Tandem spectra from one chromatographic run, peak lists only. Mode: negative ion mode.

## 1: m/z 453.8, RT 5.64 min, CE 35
mz:200.0 int:4
mz:263.9 int:5
mz:307.9 int:100
mz:336.1 int:12
mz:363.8 int:52
mz:366.1 int:3
mz:377.0 int:6
mz:385.1 int:9
mz:391.8 int:4
mz:407.7 int:25
mz:409.7 int:34

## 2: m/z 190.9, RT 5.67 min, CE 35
mz:146.9 int:100

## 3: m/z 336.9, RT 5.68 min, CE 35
mz:146.9 int:16
mz:191.0 int:100
mz:192.9 int:2
mz:206.8 int:4
mz:262.9 int:9
mz:291.0 int:12
mz:292.9 int:77
mz:300.8 int:3

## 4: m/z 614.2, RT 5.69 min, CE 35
mz:215.7 int:21
mz:425.0 int:6
mz:454.1 int:34
mz:521.6 int:8
mz:523.7 int:100
mz:525.9 int:36
mz:551.9 int:19
mz:556.8 int:11
mz:558.9 int:6
mz:567.6 int:20
mz:568.6 int:16
mz:569.8 int:30
mz:570.9 int:36
mz:582.8 int:77
mz:586.8 int:4

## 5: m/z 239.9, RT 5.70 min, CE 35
mz:151.9 int:12
mz:195.9 int:100
mz:221.9 int:5
mz:225.0 int:5

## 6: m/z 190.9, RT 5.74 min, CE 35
mz:146.9 int:100

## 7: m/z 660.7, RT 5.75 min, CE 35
mz:218.9 int:26
mz:262.8 int:26
mz:309.2 int:8
mz:352.9 int:100
mz:570.8 int:12
mz:586.9 int:4
mz:591.8 int:18
mz:592.7 int:13
mz:614.9 int:6
mz:616.9 int:4
mz:628.8 int:3
mz:637.0 int:26
mz:640.9 int:6
mz:642.5 int:4

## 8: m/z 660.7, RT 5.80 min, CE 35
mz:219.0 int:5
mz:262.9 int:17
mz:352.9 int:100
mz:568.9 int:7
mz:570.7 int:16
mz:574.4 int:9
mz:592.9 int:2
mz:614.9 int:10
mz:616.3 int:12

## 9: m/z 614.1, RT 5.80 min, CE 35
mz:305.6 int:16
mz:467.9 int:100
mz:481.9 int:9
mz:523.8 int:86
mz:524.9 int:33
mz:525.9 int:6
mz:540.7 int:33
mz:546.8 int:16
mz:552.6 int:10
mz:568.1 int:8
mz:569.7 int:42
mz:592.0 int:58
mz:597.1 int:12

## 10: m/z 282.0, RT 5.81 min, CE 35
mz:219.6 int:3
mz:235.9 int:100
mz:237.9 int:5
mz:245.8 int:3
mz:261.1 int:2
mz:263.9 int:8

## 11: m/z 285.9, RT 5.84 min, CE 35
mz:240.0 int:100
mz:241.4 int:3
mz:242.2 int:2
mz:268.1 int:4

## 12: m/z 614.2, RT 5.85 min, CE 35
mz:378.0 int:10
mz:467.7 int:33
mz:470.0 int:9
mz:511.9 int:41
mz:523.9 int:100
mz:541.1 int:11
mz:550.9 int:10
mz:552.9 int:29
mz:567.7 int:9
mz:570.7 int:11
mz:591.4 int:35
mz:596.3 int:61
mz:597.1 int:35
mz:605.3 int:15

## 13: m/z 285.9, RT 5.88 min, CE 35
mz:239.9 int:100
mz:242.0 int:3
mz:258.0 int:2

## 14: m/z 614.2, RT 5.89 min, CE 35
mz:377.9 int:5
mz:480.9 int:14
mz:482.0 int:12
mz:496.6 int:26
mz:510.8 int:62
mz:523.8 int:100
mz:525.7 int:20
mz:539.8 int:6
mz:567.9 int:29
mz:568.5 int:98
mz:570.0 int:46
mz:591.8 int:6
mz:601.5 int:24

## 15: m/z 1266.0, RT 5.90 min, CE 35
mz:1106.2 int:100
mz:1266.0 int:65

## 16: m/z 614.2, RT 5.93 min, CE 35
mz:469.9 int:18
mz:523.7 int:100
mz:525.9 int:14
mz:541.6 int:16
mz:551.9 int:33
mz:568.7 int:20
mz:577.7 int:83
mz:604.9 int:14

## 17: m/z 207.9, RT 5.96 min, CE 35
mz:145.9 int:89
mz:162.0 int:8
mz:163.2 int:13
mz:163.9 int:100

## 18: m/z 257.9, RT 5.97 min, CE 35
mz:167.9 int:2
mz:173.1 int:7
mz:211.0 int:18
mz:212.1 int:22
mz:213.2 int:6
mz:214.0 int:22
mz:222.0 int:18
mz:239.9 int:100

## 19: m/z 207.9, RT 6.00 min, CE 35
mz:145.9 int:72
mz:162.0 int:7
mz:163.7 int:100
mz:180.0 int:2

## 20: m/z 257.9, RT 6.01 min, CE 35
mz:155.3 int:6
mz:169.2 int:20
mz:211.4 int:31
mz:212.1 int:15
mz:214.0 int:20
mz:221.9 int:18
mz:239.9 int:100

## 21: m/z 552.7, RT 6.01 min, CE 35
mz:338.9 int:16
mz:402.7 int:12
mz:406.7 int:25
mz:462.8 int:29
mz:479.0 int:5
mz:484.9 int:24
mz:488.0 int:31
mz:506.3 int:100
mz:506.9 int:83
mz:522.8 int:49
mz:524.1 int:27
mz:525.0 int:51
mz:533.8 int:13
mz:534.8 int:64

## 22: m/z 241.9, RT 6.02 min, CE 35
mz:89.9 int:4
mz:153.9 int:11
mz:195.1 int:2
mz:195.9 int:21
mz:197.9 int:100
mz:223.9 int:3
mz:225.1 int:3

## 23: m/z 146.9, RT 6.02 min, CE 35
mz:102.9 int:100

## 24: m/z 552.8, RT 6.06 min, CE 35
mz:325.1 int:11
mz:424.3 int:100
mz:464.0 int:16
mz:474.0 int:39
mz:479.0 int:89
mz:505.7 int:29
mz:506.8 int:52
mz:534.7 int:45

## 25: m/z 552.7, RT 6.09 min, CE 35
mz:407.0 int:45
mz:408.9 int:16
mz:441.0 int:42
mz:464.8 int:39
mz:484.0 int:9
mz:506.7 int:29
mz:521.9 int:100
mz:529.9 int:64
mz:535.0 int:12
mz:543.4 int:37

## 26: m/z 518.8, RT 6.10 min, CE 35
mz:186.1 int:10
mz:261.0 int:63
mz:428.9 int:15
mz:430.0 int:23
mz:456.6 int:26
mz:473.0 int:100
mz:474.5 int:68
mz:495.7 int:93
mz:499.2 int:66
mz:501.9 int:7

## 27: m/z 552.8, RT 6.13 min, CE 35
mz:247.9 int:14
mz:344.6 int:13
mz:347.3 int:19
mz:378.7 int:19
mz:409.0 int:9
mz:464.9 int:34
mz:473.3 int:5
mz:478.7 int:33
mz:484.9 int:19
mz:491.8 int:18
mz:507.0 int:100
mz:523.3 int:59
mz:534.9 int:20

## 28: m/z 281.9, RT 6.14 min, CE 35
mz:235.9 int:100
mz:238.0 int:5
mz:253.8 int:4
mz:263.9 int:5

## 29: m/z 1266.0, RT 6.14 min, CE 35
mz:1106.2 int:100
mz:1184.8 int:82
mz:1219.3 int:28

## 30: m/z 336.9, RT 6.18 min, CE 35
mz:147.0 int:9
mz:189.3 int:2
mz:190.9 int:100
mz:206.9 int:4
mz:209.0 int:4
mz:237.2 int:3
mz:245.1 int:2
mz:246.7 int:3
mz:262.9 int:5
mz:290.9 int:15
mz:293.0 int:81
mz:319.1 int:8

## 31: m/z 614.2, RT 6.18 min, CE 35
mz:283.2 int:34
mz:291.9 int:20
mz:408.2 int:54
mz:469.8 int:44
mz:521.2 int:36
mz:540.9 int:31
mz:546.7 int:100
mz:567.6 int:24
mz:568.7 int:45
mz:570.3 int:46
mz:597.0 int:17

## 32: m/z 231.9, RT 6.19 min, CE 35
mz:143.9 int:3
mz:185.9 int:3
mz:187.9 int:100

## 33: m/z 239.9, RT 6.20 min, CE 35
mz:152.0 int:13
mz:177.2 int:3
mz:195.9 int:100
mz:212.3 int:3
mz:221.9 int:3
mz:224.9 int:3

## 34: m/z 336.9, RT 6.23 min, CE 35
mz:146.9 int:7
mz:190.9 int:100
mz:207.1 int:4
mz:237.7 int:2
mz:262.9 int:18
mz:290.9 int:16
mz:292.3 int:9
mz:293.0 int:72
mz:318.9 int:6
mz:328.1 int:8

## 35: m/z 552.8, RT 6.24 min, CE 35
mz:236.1 int:93
mz:434.7 int:24
mz:478.6 int:18
mz:479.2 int:97
mz:495.8 int:29
mz:500.0 int:19
mz:516.2 int:29
mz:530.2 int:16
mz:534.9 int:100
mz:537.7 int:25

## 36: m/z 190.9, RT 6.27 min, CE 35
mz:146.8 int:100

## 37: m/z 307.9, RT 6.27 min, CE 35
mz:217.9 int:3
mz:235.8 int:3
mz:263.8 int:100

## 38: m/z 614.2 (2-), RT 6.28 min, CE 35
mz:305.1 int:34
mz:523.7 int:77
mz:524.6 int:11
mz:567.9 int:19
mz:570.0 int:65
mz:570.8 int:17
mz:577.8 int:86
mz:583.9 int:46
mz:595.8 int:100
mz:613.9 int:67

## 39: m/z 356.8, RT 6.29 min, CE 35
mz:127.9 int:2
mz:268.9 int:7
mz:294.9 int:100
mz:309.9 int:5
mz:311.0 int:23
mz:312.8 int:23
mz:334.0 int:5
mz:338.8 int:13

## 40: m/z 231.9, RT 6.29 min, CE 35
mz:187.9 int:100

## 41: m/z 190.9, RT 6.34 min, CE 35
mz:146.8 int:100

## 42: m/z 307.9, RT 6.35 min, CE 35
mz:217.8 int:3
mz:235.7 int:2
mz:262.0 int:3
mz:263.8 int:100

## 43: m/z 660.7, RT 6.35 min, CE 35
mz:219.1 int:13
mz:262.9 int:9
mz:264.8 int:5
mz:281.0 int:3
mz:352.9 int:100
mz:469.9 int:4
mz:570.1 int:5
mz:570.8 int:17
mz:586.8 int:5
mz:598.6 int:2
mz:614.7 int:13
mz:616.0 int:3
mz:623.8 int:4
mz:630.6 int:8
mz:637.5 int:37

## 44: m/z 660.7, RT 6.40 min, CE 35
mz:196.1 int:20
mz:262.9 int:9
mz:265.0 int:13
mz:309.0 int:8
mz:353.0 int:100
mz:470.0 int:12
mz:480.6 int:8
mz:498.9 int:8
mz:570.7 int:4
mz:614.9 int:14
mz:637.2 int:7
mz:660.7 int:6

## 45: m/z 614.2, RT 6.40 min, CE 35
mz:263.6 int:37
mz:523.9 int:100
mz:540.9 int:67
mz:568.0 int:64
mz:568.9 int:50
mz:606.2 int:21
mz:614.0 int:62

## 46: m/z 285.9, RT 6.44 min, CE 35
mz:239.9 int:100
mz:241.9 int:4
mz:257.9 int:2
mz:267.7 int:3

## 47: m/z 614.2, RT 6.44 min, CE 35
mz:261.9 int:41
mz:467.8 int:22
mz:482.2 int:28
mz:545.9 int:41
mz:567.9 int:100
mz:570.8 int:73
mz:578.0 int:26
mz:595.9 int:13

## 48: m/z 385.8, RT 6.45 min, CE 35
mz:240.3 int:3
mz:296.1 int:3
mz:321.9 int:2
mz:339.9 int:100
mz:341.8 int:3
mz:367.8 int:6

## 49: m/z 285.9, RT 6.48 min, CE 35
mz:223.1 int:2
mz:240.0 int:100
mz:241.8 int:2

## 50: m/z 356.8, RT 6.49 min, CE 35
mz:250.8 int:2
mz:264.2 int:3
mz:268.9 int:6
mz:294.9 int:100
mz:311.0 int:11
mz:312.8 int:37
mz:325.3 int:4
mz:326.9 int:5
mz:338.8 int:7

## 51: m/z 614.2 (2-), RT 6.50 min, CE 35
mz:178.3 int:24
mz:435.7 int:13
mz:468.0 int:59
mz:496.8 int:12
mz:523.8 int:9
mz:564.0 int:100
mz:568.0 int:16
mz:569.6 int:19
mz:590.8 int:15
mz:591.5 int:25
mz:595.6 int:19
mz:596.2 int:15

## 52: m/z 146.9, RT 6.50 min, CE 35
mz:102.9 int:100

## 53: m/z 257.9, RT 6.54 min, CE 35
mz:160.0 int:4
mz:169.9 int:3
mz:212.0 int:37
mz:213.1 int:17
mz:214.0 int:51
mz:219.8 int:30
mz:222.1 int:12
mz:228.0 int:2
mz:229.8 int:3
mz:239.9 int:100
mz:243.0 int:18
mz:258.0 int:5

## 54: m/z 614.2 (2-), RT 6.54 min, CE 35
mz:463.7 int:40
mz:468.0 int:62
mz:479.7 int:14
mz:523.8 int:100
mz:524.9 int:13
mz:525.8 int:26
mz:541.1 int:26
mz:545.8 int:32
mz:556.9 int:7
mz:567.8 int:54
mz:571.0 int:5
mz:1037.0 int:21

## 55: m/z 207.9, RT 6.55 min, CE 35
mz:145.9 int:83
mz:162.0 int:8
mz:163.8 int:100
mz:178.8 int:3

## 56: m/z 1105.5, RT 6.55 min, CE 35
mz:1086.3 int:100

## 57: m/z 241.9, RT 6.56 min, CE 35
mz:133.9 int:5
mz:153.8 int:21
mz:195.0 int:4
mz:196.0 int:9
mz:197.3 int:13
mz:198.0 int:100
mz:214.0 int:6
mz:224.0 int:21
mz:225.3 int:2
mz:226.4 int:3

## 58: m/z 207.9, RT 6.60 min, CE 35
mz:145.9 int:89
mz:161.9 int:4
mz:163.8 int:100

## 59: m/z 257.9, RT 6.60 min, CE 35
mz:115.8 int:3
mz:145.1 int:3
mz:167.7 int:9
mz:181.1 int:5
mz:189.8 int:3
mz:196.1 int:9
mz:210.9 int:25
mz:212.0 int:29
mz:214.0 int:20
mz:220.0 int:26
mz:221.8 int:26
mz:229.2 int:7
mz:230.9 int:4
mz:239.9 int:100
mz:243.0 int:12
mz:257.8 int:4

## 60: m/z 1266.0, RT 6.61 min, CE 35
mz:1106.1 int:100
mz:1242.6 int:55

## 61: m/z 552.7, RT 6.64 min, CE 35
mz:480.9 int:13
mz:506.0 int:40
mz:507.4 int:21
mz:508.9 int:12
mz:530.1 int:100

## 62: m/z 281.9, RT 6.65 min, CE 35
mz:156.0 int:2
mz:194.0 int:3
mz:208.1 int:3
mz:236.0 int:100
mz:237.5 int:3
mz:263.9 int:9

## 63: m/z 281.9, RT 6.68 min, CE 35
mz:194.2 int:2
mz:209.8 int:2
mz:235.9 int:100
mz:237.9 int:4
mz:245.8 int:4
mz:252.2 int:2
mz:264.0 int:13

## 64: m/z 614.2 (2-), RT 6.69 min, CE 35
mz:495.4 int:27
mz:507.8 int:20
mz:515.5 int:30
mz:523.6 int:62
mz:525.0 int:19
mz:540.9 int:7
mz:567.9 int:100
mz:569.0 int:3
mz:570.1 int:8
mz:595.3 int:10
mz:604.8 int:5

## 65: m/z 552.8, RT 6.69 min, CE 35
mz:318.0 int:41
mz:408.8 int:24
mz:418.4 int:9
mz:449.1 int:30
mz:452.7 int:10
mz:479.2 int:16
mz:496.0 int:11
mz:505.8 int:17
mz:506.8 int:81
mz:508.7 int:67
mz:515.3 int:12
mz:530.0 int:13
mz:534.7 int:45
mz:540.1 int:43
mz:552.6 int:100

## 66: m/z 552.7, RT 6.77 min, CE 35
mz:247.1 int:67
mz:332.6 int:36
mz:460.2 int:100
mz:463.1 int:21
mz:506.6 int:62
mz:522.4 int:44
mz:530.6 int:18
mz:531.6 int:67
mz:535.3 int:18
mz:553.0 int:29

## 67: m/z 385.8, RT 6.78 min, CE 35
mz:339.8 int:100
mz:357.4 int:2
mz:368.2 int:4
mz:377.9 int:5

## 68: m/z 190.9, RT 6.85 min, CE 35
mz:146.8 int:100

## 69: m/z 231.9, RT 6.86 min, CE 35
mz:185.5 int:2
mz:188.0 int:100

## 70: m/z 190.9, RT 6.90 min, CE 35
mz:146.9 int:100

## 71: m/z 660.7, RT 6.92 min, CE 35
mz:229.0 int:4
mz:234.8 int:3
mz:262.8 int:13
mz:280.2 int:2
mz:308.8 int:7
mz:352.3 int:7
mz:353.0 int:100
mz:570.9 int:20
mz:614.7 int:19
mz:616.8 int:28
mz:617.8 int:3
mz:628.6 int:19
mz:643.1 int:7

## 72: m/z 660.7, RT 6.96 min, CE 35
mz:218.9 int:16
mz:262.7 int:20
mz:352.9 int:100
mz:475.1 int:6
mz:510.1 int:7
mz:542.4 int:5
mz:571.2 int:14
mz:581.2 int:4
mz:584.6 int:7
mz:625.3 int:7
mz:628.5 int:27
mz:641.3 int:3
mz:643.2 int:36
mz:645.7 int:3
mz:660.4 int:10

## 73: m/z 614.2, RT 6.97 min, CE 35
mz:190.9 int:8
mz:197.7 int:10
mz:215.9 int:26
mz:435.8 int:47
mz:467.6 int:22
mz:468.3 int:29
mz:470.0 int:4
mz:523.7 int:72
mz:524.6 int:7
mz:538.8 int:18
mz:541.6 int:20
mz:568.0 int:100
mz:569.1 int:68
mz:595.8 int:59
mz:596.9 int:32

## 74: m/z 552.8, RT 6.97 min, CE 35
mz:405.1 int:33
mz:479.0 int:30
mz:490.9 int:13
mz:496.8 int:20
mz:505.9 int:25
mz:506.7 int:100
mz:507.3 int:41
mz:509.0 int:26
mz:530.4 int:20
mz:543.8 int:52

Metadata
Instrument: LTQ-FT (Thermo Fisher Scientific)
Run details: blank injection
Project: LC-MS analysis of parsley
